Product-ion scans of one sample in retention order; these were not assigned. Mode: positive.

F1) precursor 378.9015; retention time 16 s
96.047 (67) 112.894 (63) 118.028 (58) 152.118 (68) 154.970 (61) 156.016 (61) 164.931 (999) 178.100 (59) 180.905 (90) 186.912 (191) 196.871 (46) 201.104 (80) 202.885 (50) 204.924 (152) 207.044 (66) 216.149 (63) 222.888 (56) 244.898 (59) 246.867 (58) 288.860 (173) 306.870 (136) 322.799 (66)

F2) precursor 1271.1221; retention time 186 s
106.062 (76) 107.066 (56) 126.051 (44) 160.041 (45) 162.037 (56) 173.074 (45) 191.082 (47) 192.050 (108) 204.092 (67) 252.841 (51) 283.027 (56) 311.366 (46) 316.880 (55) 336.101 (54) 350.117 (999) 350.204 (76) 351.120 (172) 352.114 (165) 922.018 (102) 1132.340 (63) 1141.422 (49) 1239.639 (67)

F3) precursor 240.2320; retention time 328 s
115.034 (95) 117.062 (153) 120.041 (162) 129.069 (111) 130.061 (233) 136.931 (135) 140.009 (124) 157.105 (124) 158.060 (95) 159.067 (628) 159.102 (142) 160.072 (98) 162.052 (113) 168.080 (242) 169.080 (155) 170.064 (107) 172.077 (528) 176.015 (155) 184.077 (999) 185.081 (235) 186.086 (129) 198.089 (155)

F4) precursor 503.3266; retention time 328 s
79.916 (75) 128.953 (84) 160.069 (77) 184.073 (96) 191.925 (87) 204.105 (80) 223.059 (86) 236.980 (78) 242.154 (146) 244.171 (999) 245.176 (160) 246.178 (98) 246.206 (95) 247.142 (96) 259.929 (108) 260.086 (75) 260.164 (967) 260.852 (77) 293.213 (78) 322.902 (77) 324.018 (99) 387.095 (86)

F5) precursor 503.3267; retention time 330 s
110.106 (85) 142.049 (73) 203.116 (67) 242.148 (69) 244.170 (999) 245.172 (110) 245.208 (92) 251.137 (70) 253.166 (89) 260.165 (580) 260.197 (79) 261.167 (101) 262.177 (73) 263.053 (80) 279.969 (75) 289.055 (75) 294.171 (73) 308.933 (99) 309.951 (82) 367.879 (76) 396.119 (69) 490.278 (85)

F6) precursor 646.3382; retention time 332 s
86.093 (124) 121.067 (126) 145.021 (100) 151.043 (112) 156.931 (94) 162.040 (118) 260.164 (999) 262.947 (104) 298.190 (154) 310.031 (100) 374.809 (102) 375.005 (114) 383.089 (116) 383.903 (94) 394.886 (106) 405.035 (106) 409.158 (96) 410.148 (112) 434.248 (100) 445.135 (94) 503.036 (94) 566.168 (102)

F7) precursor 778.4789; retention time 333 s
132.991 (88) 162.136 (103) 176.060 (77) 186.823 (67) 224.133 (81) 250.155 (77) 260.108 (61) 260.164 (999) 261.116 (67) 261.167 (264) 262.167 (76) 270.982 (64) 340.129 (82) 340.812 (71) 391.326 (94) 409.440 (67) 519.327 (90) 564.136 (64) 614.268 (66) 679.258 (81) 681.187 (67) 741.050 (73)

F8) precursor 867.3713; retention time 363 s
437.191 (66) 453.169 (999) 454.170 (272) 455.168 (194)

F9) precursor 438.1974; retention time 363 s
91.050 (44) 93.061 (41) 119.083 (50) 120.093 (46) 121.095 (65) 136.081 (107) 145.052 (49) 175.088 (49) 202.102 (49) 226.161 (52) 231.029 (41) 259.099 (56) 266.280 (44) 277.851 (68) 303.119 (284) 365.412 (43) 379.104 (50) 388.171 (69) 421.987 (52) 424.186 (43) 435.989 (59) 438.196 (999)

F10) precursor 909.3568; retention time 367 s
437.193 (999) 438.198 (261) 439.202 (54) 491.134 (61) 492.139 (68) 493.127 (49) 495.146 (128) 496.154 (55) 497.150 (76) 499.165 (268) 499.224 (43)

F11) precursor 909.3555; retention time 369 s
410.091 (43) 437.194 (999) 438.198 (371) 473.837 (46) 490.132 (72) 490.471 (42) 491.132 (124) 495.149 (215) 496.148 (52) 499.160 (60) 500.160 (64)

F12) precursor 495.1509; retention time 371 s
79.092 (103) 93.064 (112) 134.998 (93) 143.003 (81) 147.073 (132) 176.150 (122) 184.075 (153) 185.083 (168) 219.146 (126) 233.064 (103) 234.182 (87) 277.089 (134) 311.921 (83) 376.936 (106) 381.216 (95) 437.195 (999) 437.322 (135) 438.197 (321) 438.741 (89) 439.203 (77) 452.035 (99) 452.280 (108)

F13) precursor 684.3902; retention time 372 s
270.186 (999) 271.189 (276) 272.201 (471) 273.201 (131) 274.205 (53) 437.192 (118) 438.194 (58)

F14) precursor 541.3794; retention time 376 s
270.150 (49) 270.184 (971) 271.188 (252) 272.201 (999) 273.203 (110) 438.201 (45)

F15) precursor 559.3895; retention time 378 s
116.925 (42) 128.838 (43) 162.057 (59) 195.016 (52) 245.143 (41) 270.185 (338) 271.186 (140) 272.201 (999) 273.202 (197) 273.261 (43) 288.195 (843) 289.198 (208) 289.247 (42) 290.195 (76) 299.025 (43) 344.952 (41)

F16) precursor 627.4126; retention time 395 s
136.076 (55) 164.932 (49) 172.072 (52) 172.949 (49) 207.024 (41) 213.039 (52) 229.955 (52) 297.211 (49) 301.201 (55) 312.188 (41) 314.212 (999) 315.214 (454) 316.223 (56) 316.321 (108) 332.309 (44) 334.118 (52) 445.042 (46) 485.290 (43) 498.258 (89) 625.278 (43)

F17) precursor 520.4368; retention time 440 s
111.111 (89) 119.089 (97) 124.998 (88) 129.054 (84) 134.032 (87) 135.118 (244) 153.127 (804) 154.132 (88) 166.070 (77) 171.138 (284) 172.152 (95) 184.073 (979) 211.079 (78) 219.064 (91) 242.283 (999) 243.121 (85) 243.287 (271) 260.163 (82) 276.167 (82) 319.244 (89) 359.267 (81) 461.301 (78)

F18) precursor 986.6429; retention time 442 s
241.046 (43) 341.305 (420) 341.348 (50) 342.306 (128) 343.301 (53) 421.274 (62) 461.266 (82) 464.314 (225) 465.319 (65) 482.325 (999) 483.326 (407) 484.323 (48) 504.304 (464) 505.312 (99) 506.322 (40) 643.531 (40)

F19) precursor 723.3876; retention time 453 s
97.102 (160) 114.968 (152) 121.106 (133) 132.980 (126) 140.066 (124) 184.073 (999) 184.168 (122) 185.075 (148) 203.010 (120) 263.056 (118) 313.273 (124) 323.978 (141) 339.290 (139) 358.228 (137) 379.208 (137) 525.229 (539) 525.296 (135) 526.234 (164) 553.258 (548) 554.271 (228) 578.527 (164) 723.390 (394)

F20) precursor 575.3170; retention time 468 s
104.989 (118) 133.065 (122) 149.017 (120) 185.075 (107) 195.071 (116) 233.114 (225) 238.068 (150) 242.285 (118) 258.092 (103) 261.109 (109) 303.126 (109) 310.245 (133) 311.113 (107) 313.270 (109) 314.207 (103) 352.152 (105) 379.173 (999) 381.172 (176) 426.170 (103) 447.065 (133) 451.169 (105) 575.320 (223)

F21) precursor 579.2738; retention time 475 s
82.883 (92) 119.015 (115) 133.067 (104) 159.045 (96) 219.105 (80) 221.128 (100) 226.068 (83) 257.955 (96) 264.276 (87) 265.250 (96) 274.086 (98) 310.171 (96) 315.099 (80) 321.250 (80) 406.315 (89) 424.325 (91) 439.417 (85) 452.250 (85) 561.270 (150) 563.257 (91) 576.463 (83) 579.274 (999)

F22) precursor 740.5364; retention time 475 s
82.077 (108) 123.116 (185) 125.095 (91) 155.854 (90) 164.008 (130) 167.001 (93) 176.065 (93) 180.020 (104) 184.075 (757) 185.077 (131) 233.114 (91) 268.269 (100) 373.143 (85) 381.261 (999) 382.264 (257) 443.240 (88) 481.391 (104) 597.478 (168) 601.483 (93) 603.532 (178) 616.471 (90) 703.382 (84)

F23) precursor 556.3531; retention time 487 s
62.996 (165) 98.983 (211) 151.148 (186) 155.007 (196) 169.044 (370) 183.160 (189) 184.069 (339) 187.055 (394) 211.131 (639) 212.132 (223) 239.162 (440) 260.195 (220) 276.157 (177) 277.049 (192) 327.206 (171) 357.186 (559) 369.338 (247) 409.294 (999) 410.297 (254) 485.255 (177) 494.304 (174) 556.352 (785)

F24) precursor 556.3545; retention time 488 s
144.908 (314) 163.147 (275) 168.033 (240) 171.933 (249) 173.027 (297) 186.022 (275) 187.057 (284) 203.087 (244) 211.130 (942) 239.160 (428) 240.170 (266) 249.153 (257) 276.157 (270) 357.188 (484) 358.292 (249) 369.335 (537) 380.867 (262) 385.218 (371) 409.294 (999) 417.348 (331) 465.394 (270) 556.352 (707)

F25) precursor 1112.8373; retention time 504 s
316.183 (70) 328.297 (70) 366.138 (78) 399.171 (85) 431.328 (78) 449.035 (83) 508.086 (91) 529.259 (72) 710.337 (86) 724.479 (72) 726.513 (73) 781.535 (76) 782.469 (97) 782.566 (999) 782.726 (88) 783.570 (494) 784.579 (149) 785.586 (115) 808.614 (101) 809.637 (70) 920.500 (73) 1109.809 (79)

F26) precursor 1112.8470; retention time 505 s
104.103 (117) 146.984 (150) 312.268 (127) 340.140 (113) 341.307 (108) 548.379 (129) 551.507 (127) 557.949 (115) 604.448 (124) 627.526 (110) 702.286 (108) 758.545 (113) 782.562 (999) 782.661 (115) 783.569 (701) 784.602 (223) 785.578 (148) 787.588 (113) 810.575 (120) 987.617 (110) 1043.394 (138) 1094.460 (122)

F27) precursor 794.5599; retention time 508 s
97.104 (85) 117.088 (83) 162.954 (84) 168.033 (80) 176.065 (81) 184.072 (999) 185.072 (110) 341.315 (101) 354.300 (85) 535.439 (100) 536.447 (118) 605.547 (309) 606.552 (226) 607.558 (136) 613.481 (80) 617.517 (107) 618.519 (113) 653.531 (87) 655.557 (79) 735.517 (101) 752.540 (87) 790.617 (110)

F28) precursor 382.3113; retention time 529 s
81.065 (73) 101.073 (101) 105.089 (89) 124.995 (125) 159.069 (204) 160.077 (85) 172.075 (352) 173.085 (161) 181.040 (75) 184.074 (151) 185.077 (78) 186.096 (80) 224.091 (82) 228.144 (92) 264.271 (85) 280.108 (88) 281.297 (75) 304.096 (78) 312.237 (76) 323.120 (75) 324.326 (72) 382.311 (999)

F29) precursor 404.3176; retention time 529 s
87.042 (266) 89.876 (211) 110.102 (194) 118.097 (338) 120.078 (999) 121.063 (261) 121.082 (216) 131.089 (360) 142.063 (198) 162.103 (288) 164.927 (189) 166.081 (410) 182.082 (220) 182.097 (297) 184.070 (671) 186.910 (207) 205.015 (189) 247.249 (194) 264.271 (207) 294.208 (248) 383.042 (257) 402.347 (189)

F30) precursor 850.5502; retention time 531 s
111.111 (135) 117.086 (137) 146.978 (150) 184.072 (999) 272.092 (131) 298.080 (126) 313.161 (146) 426.416 (133) 529.395 (135) 599.488 (129) 661.603 (214) 662.617 (126) 663.616 (126) 688.614 (131) 723.481 (225) 732.380 (137) 761.602 (150) 782.566 (380) 783.568 (270) 792.590 (174) 793.444 (126) 848.687 (122)

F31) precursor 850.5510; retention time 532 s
175.133 (92) 184.073 (999) 185.081 (118) 187.152 (82) 244.099 (83) 314.926 (86) 354.311 (101) 383.221 (118) 410.256 (89) 441.410 (100) 504.347 (97) 606.576 (86) 661.603 (141) 662.647 (120) 668.606 (144) 782.568 (319) 783.588 (166) 790.525 (99) 795.086 (103) 795.630 (82) 807.995 (119) 843.669 (93)

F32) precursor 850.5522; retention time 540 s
86.093 (128) 164.006 (145) 165.011 (160) 184.074 (999) 184.105 (128) 204.085 (141) 313.326 (145) 465.347 (143) 504.338 (137) 579.534 (128) 599.510 (186) 663.616 (201) 723.486 (137) 724.491 (237) 782.572 (430) 783.563 (404) 784.545 (128) 789.516 (139) 794.503 (160) 794.612 (130) 808.004 (184) 833.554 (133)

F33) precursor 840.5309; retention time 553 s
86.096 (87) 98.983 (86) 124.998 (119) 146.981 (102) 178.891 (78) 184.073 (999) 184.113 (89) 185.077 (76) 239.093 (74) 309.219 (74) 441.217 (71) 655.567 (101) 723.496 (103) 724.497 (106) 739.580 (72) 782.568 (308) 783.565 (190) 784.572 (79) 837.633 (72) 838.566 (72) 838.624 (95) 840.531 (97)

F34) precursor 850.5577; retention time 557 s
146.982 (144) 184.072 (999) 185.079 (270) 309.216 (118) 366.264 (130) 476.364 (114) 551.517 (124) 600.493 (134) 607.551 (120) 661.624 (223) 665.527 (215) 723.508 (152) 737.501 (118) 761.335 (162) 782.566 (412) 783.567 (329) 784.577 (128) 791.582 (122) 794.615 (142) 801.670 (120) 847.681 (197) 848.652 (152)

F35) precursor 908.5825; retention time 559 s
102.091 (177) 162.075 (939) 162.095 (180) 198.123 (183) 205.112 (172) 282.282 (169) 284.995 (180) 305.980 (448) 313.273 (180) 326.998 (169) 338.273 (175) 575.504 (999) 576.506 (540) 592.500 (169) 605.558 (175) 615.498 (265) 627.253 (175) 742.564 (161) 756.407 (164) 757.551 (158) 762.586 (164) 783.569 (281)

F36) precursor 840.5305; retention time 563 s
86.095 (151) 140.070 (109) 146.976 (364) 148.991 (101) 178.126 (104) 184.074 (999) 221.131 (102) 305.984 (120) 322.238 (123) 430.226 (108) 464.383 (101) 483.370 (106) 498.782 (102) 656.547 (132) 661.538 (101) 680.476 (113) 697.632 (121) 777.379 (111) 778.549 (104) 782.557 (415) 783.564 (153) 838.535 (137)

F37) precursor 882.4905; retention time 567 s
184.071 (506) 284.001 (250) 303.982 (189) 305.982 (999) 306.812 (156) 306.986 (269) 311.256 (213) 504.343 (159) 549.487 (347) 550.496 (170) 551.501 (154) 566.281 (156) 577.521 (183) 578.520 (345) 603.527 (469) 604.537 (213) 605.560 (571) 620.569 (156) 810.570 (240) 861.518 (156) 872.873 (178) 882.501 (549)

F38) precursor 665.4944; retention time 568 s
95.083 (74) 108.088 (83) 112.084 (82) 123.116 (75) 157.139 (79) 160.119 (68) 184.072 (66) 254.147 (91) 257.180 (67) 265.185 (86) 267.196 (71) 315.279 (102) 353.226 (153) 353.286 (69) 425.153 (75) 504.510 (66) 515.339 (67) 527.339 (64) 552.307 (68) 633.510 (67) 663.478 (82) 665.494 (999)

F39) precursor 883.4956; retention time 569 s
146.983 (226) 149.139 (158) 162.077 (147) 180.143 (170) 184.072 (445) 267.924 (151) 283.020 (342) 283.999 (210) 305.981 (999) 306.976 (219) 312.254 (161) 367.056 (189) 389.983 (147) 549.488 (196) 550.491 (203) 551.488 (147) 599.517 (158) 606.558 (224) 723.500 (147) 783.593 (189) 881.750 (270) 883.494 (403)

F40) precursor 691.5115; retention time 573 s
109.103 (102) 121.099 (114) 150.092 (105) 161.077 (105) 163.147 (116) 179.064 (121) 184.073 (495) 219.208 (100) 265.252 (112) 280.258 (100) 341.293 (105) 401.179 (126) 409.258 (149) 495.458 (109) 547.475 (105) 549.485 (699) 549.563 (102) 550.490 (186) 653.301 (114) 688.698 (190) 689.488 (379) 691.513 (999)

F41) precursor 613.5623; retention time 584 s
81.070 (114) 104.103 (114) 121.101 (95) 155.007 (95) 189.093 (89) 200.121 (116) 209.111 (86) 255.229 (121) 289.204 (105) 339.288 (174) 344.303 (110) 351.171 (126) 357.119 (107) 398.996 (86) 413.269 (124) 425.407 (116) 425.932 (121) 426.411 (117) 439.399 (112) 596.557 (119) 611.353 (86) 613.559 (999)

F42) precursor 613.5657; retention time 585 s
87.042 (130) 98.984 (130) 101.064 (126) 111.118 (97) 120.078 (143) 195.091 (109) 195.116 (126) 258.172 (103) 281.294 (134) 311.307 (118) 313.275 (176) 323.260 (111) 329.243 (115) 336.342 (118) 339.301 (101) 369.371 (103) 425.404 (97) 426.470 (128) 427.411 (122) 440.395 (97) 611.614 (109) 613.563 (999)

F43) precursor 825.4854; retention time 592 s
80.972 (61) 86.095 (102) 103.090 (67) 104.111 (79) 143.843 (92) 161.077 (75) 184.073 (999) 194.121 (62) 206.056 (111) 247.121 (61) 274.189 (63) 286.180 (65) 292.190 (62) 293.169 (75) 305.980 (532) 306.980 (182) 339.287 (66) 573.485 (62) 767.511 (64) 808.577 (89) 822.597 (102) 825.477 (177)

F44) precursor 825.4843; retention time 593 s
69.933 (65) 81.004 (84) 102.089 (66) 117.090 (72) 146.982 (86) 157.118 (65) 175.133 (70) 184.073 (999) 206.057 (183) 215.133 (65) 303.979 (174) 305.981 (557) 306.983 (101) 421.269 (70) 457.312 (67) 494.163 (63) 628.598 (64) 649.466 (61) 809.608 (80) 823.572 (76) 823.627 (72) 825.487 (83)

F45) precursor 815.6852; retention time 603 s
115.071 (42) 184.073 (999) 185.076 (123) 207.998 (63) 237.112 (44) 264.268 (122) 278.282 (44) 282.273 (56) 283.285 (58) 605.583 (53) 617.609 (57) 618.613 (64) 629.530 (44) 631.567 (45) 634.605 (62) 675.629 (46) 760.588 (51) 796.671 (56) 797.660 (44) 812.553 (46) 812.594 (60) 813.637 (47)

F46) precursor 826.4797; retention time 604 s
85.105 (145) 95.083 (105) 137.113 (136) 138.976 (107) 145.103 (118) 146.984 (157) 172.907 (122) 184.073 (999) 184.119 (153) 185.078 (101) 288.191 (107) 303.981 (112) 305.980 (628) 306.984 (242) 308.986 (103) 619.585 (114) 666.599 (109) 768.559 (103) 782.553 (155) 811.623 (109) 824.614 (128) 826.476 (124)

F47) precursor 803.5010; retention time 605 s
107.090 (92) 124.996 (77) 135.113 (87) 146.978 (79) 184.073 (999) 185.077 (324) 233.177 (98) 261.167 (79) 264.268 (80) 265.266 (97) 283.999 (336) 285.004 (118) 292.996 (80) 312.718 (84) 364.243 (76) 502.154 (77) 520.518 (114) 540.208 (76) 601.525 (87) 659.599 (82) 799.521 (75) 801.567 (79)

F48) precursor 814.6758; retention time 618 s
108.092 (45) 125.135 (45) 137.170 (48) 146.981 (159) 164.014 (49) 184.073 (999) 185.080 (62) 207.999 (102) 264.268 (111) 505.323 (59) 575.509 (49) 589.479 (50) 604.597 (51) 605.549 (70) 616.600 (133) 617.599 (76) 618.618 (101) 627.534 (83) 628.535 (51) 635.607 (72) 811.591 (48) 812.611 (117)

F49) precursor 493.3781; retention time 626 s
87.042 (97) 155.012 (87) 236.889 (90) 253.041 (381) 291.141 (99) 309.105 (291) 312.834 (105) 335.183 (107) 348.294 (100) 365.172 (254) 405.328 (999) 405.411 (99) 406.332 (388) 407.321 (95) 433.321 (664) 434.322 (355) 435.213 (99) 435.345 (89) 450.988 (95) 451.331 (224) 452.336 (97) 493.375 (179)

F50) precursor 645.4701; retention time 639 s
111.113 (347) 117.097 (295) 123.111 (295) 133.084 (441) 159.117 (310) 175.149 (347) 178.190 (272) 242.285 (263) 250.180 (267) 263.163 (267) 270.191 (295) 289.153 (263) 319.291 (277) 335.227 (328) 365.325 (305) 369.264 (253) 467.373 (267) 642.675 (277) 643.255 (333) 643.523 (633) 643.658 (253) 645.474 (999)

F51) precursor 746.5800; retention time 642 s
96.104 (157) 115.077 (148) 121.104 (137) 135.109 (128) 157.125 (245) 159.135 (128) 184.072 (999) 185.081 (146) 195.155 (144) 228.204 (124) 247.118 (137) 308.300 (150) 380.344 (137) 465.305 (153) 603.539 (345) 605.546 (391) 605.612 (130) 606.552 (236) 615.495 (192) 617.514 (181) 617.573 (139) 684.496 (183)

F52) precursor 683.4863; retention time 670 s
117.090 (171) 122.095 (143) 125.069 (148) 168.049 (152) 224.068 (275) 239.131 (164) 263.131 (143) 281.060 (168) 297.107 (141) 336.051 (148) 341.017 (152) 359.033 (212) 360.034 (145) 429.091 (235) 431.090 (178) 504.340 (148) 551.321 (191) 552.348 (226) 615.496 (999) 615.906 (166) 616.499 (293) 616.572 (148)

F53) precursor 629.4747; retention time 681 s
99.076 (57) 123.116 (78) 238.117 (71) 254.176 (60) 257.250 (74) 277.208 (141) 291.185 (76) 302.189 (67) 314.274 (66) 316.148 (65) 317.209 (167) 319.223 (66) 327.271 (65) 339.290 (129) 347.223 (64) 353.256 (59) 369.359 (74) 395.182 (60) 573.499 (102) 591.503 (79) 627.347 (118) 629.473 (999)

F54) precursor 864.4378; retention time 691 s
105.000 (165) 111.042 (239) 117.086 (151) 119.087 (418) 135.080 (142) 146.984 (149) 172.048 (156) 184.033 (146) 218.925 (177) 233.171 (163) 272.125 (139) 338.266 (139) 346.927 (153) 391.284 (142) 407.209 (151) 413.245 (202) 428.255 (218) 429.250 (297) 430.251 (181) 430.280 (151) 811.640 (142) 864.439 (999)

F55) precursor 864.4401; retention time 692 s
119.084 (483) 120.086 (279) 130.060 (163) 136.088 (142) 197.070 (127) 203.132 (213) 216.927 (157) 249.052 (150) 428.263 (307) 429.252 (486) 430.257 (249) 540.549 (144) 574.314 (129) 574.394 (133) 574.504 (129) 575.311 (176) 641.516 (185) 655.482 (131) 677.647 (153) 808.579 (131) 844.437 (174) 864.436 (999)

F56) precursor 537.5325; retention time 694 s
101.067 (125) 112.895 (125) 133.085 (127) 149.040 (146) 162.019 (138) 256.258 (179) 263.259 (138) 264.267 (227) 280.259 (205) 281.049 (162) 282.280 (999) 283.285 (212) 285.823 (131) 299.064 (173) 299.299 (155) 300.312 (120) 309.352 (151) 344.978 (168) 478.169 (122) 499.381 (146) 522.311 (146) 535.210 (138)

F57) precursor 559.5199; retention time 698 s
51.983 (119) 99.041 (98) 115.073 (115) 123.047 (109) 135.051 (134) 136.058 (98) 145.937 (132) 176.063 (111) 212.842 (132) 224.070 (107) 245.221 (113) 255.125 (119) 270.315 (96) 322.344 (138) 333.196 (115) 409.970 (121) 413.306 (117) 458.452 (100) 513.874 (100) 556.373 (147) 557.439 (175) 559.518 (999)

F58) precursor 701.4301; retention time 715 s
152.081 (70) 155.138 (71) 157.125 (68) 171.105 (67) 184.072 (999) 184.105 (81) 260.166 (68) 341.296 (66) 357.082 (70) 367.338 (69) 417.316 (66) 481.261 (75) 563.494 (121) 568.336 (78) 624.385 (99) 645.368 (849) 645.448 (92) 646.177 (81) 646.375 (249) 646.526 (70) 647.367 (81) 699.526 (71)

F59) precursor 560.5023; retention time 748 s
157.118 (109) 158.965 (129) 162.055 (100) 197.037 (144) 216.921 (104) 221.226 (109) 259.135 (98) 261.113 (120) 274.178 (98) 280.275 (158) 284.125 (115) 302.172 (91) 399.223 (113) 437.189 (138) 443.304 (75) 457.287 (91) 483.055 (69) 497.208 (107) 516.351 (151) 554.063 (73) 557.592 (111) 560.505 (999)

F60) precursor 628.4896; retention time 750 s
97.104 (86) 101.095 (108) 119.084 (89) 144.084 (93) 147.013 (108) 240.294 (96) 245.228 (98) 254.065 (94) 270.233 (110) 272.847 (84) 283.262 (182) 331.192 (112) 333.294 (115) 434.903 (88) 560.276 (103) 560.505 (999) 560.566 (110) 561.507 (527) 575.507 (148) 593.508 (106) 625.676 (89) 626.810 (86)

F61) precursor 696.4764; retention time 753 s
87.042 (78) 88.070 (59) 95.081 (82) 99.061 (85) 133.099 (60) 255.159 (66) 299.310 (78) 311.289 (59) 319.205 (65) 328.304 (59) 429.159 (83) 491.502 (66) 558.479 (63) 560.501 (999) 561.198 (66) 561.506 (432) 562.501 (85) 562.567 (69) 610.553 (65) 633.661 (65) 692.601 (72) 694.634 (150)

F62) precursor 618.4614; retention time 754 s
80.945 (95) 200.202 (93) 201.947 (95) 233.069 (91) 254.281 (112) 294.317 (89) 299.060 (103) 304.165 (136) 311.296 (118) 338.335 (93) 355.072 (91) 360.063 (82) 522.949 (103) 560.276 (89) 560.502 (999) 561.505 (250) 562.510 (98) 574.233 (109) 597.170 (112) 610.495 (82) 615.579 (184) 616.566 (118)

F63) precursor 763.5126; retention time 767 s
101.070 (126) 122.103 (65) 133.083 (67) 164.004 (67) 184.074 (999) 185.072 (150) 185.989 (170) 233.168 (65) 258.169 (70) 301.219 (77) 344.329 (64) 415.228 (73) 496.340 (69) 517.544 (102) 575.492 (67) 577.522 (94) 578.585 (65) 760.481 (93) 760.576 (70) 761.492 (69) 761.589 (73) 763.502 (212)

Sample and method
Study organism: Homo sapiens
Instrument: maXis
Preparation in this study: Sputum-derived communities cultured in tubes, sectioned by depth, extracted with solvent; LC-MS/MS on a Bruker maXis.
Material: sputum culture section
Study: 3D WinCF Tubes
Tags: cystic fibrosis
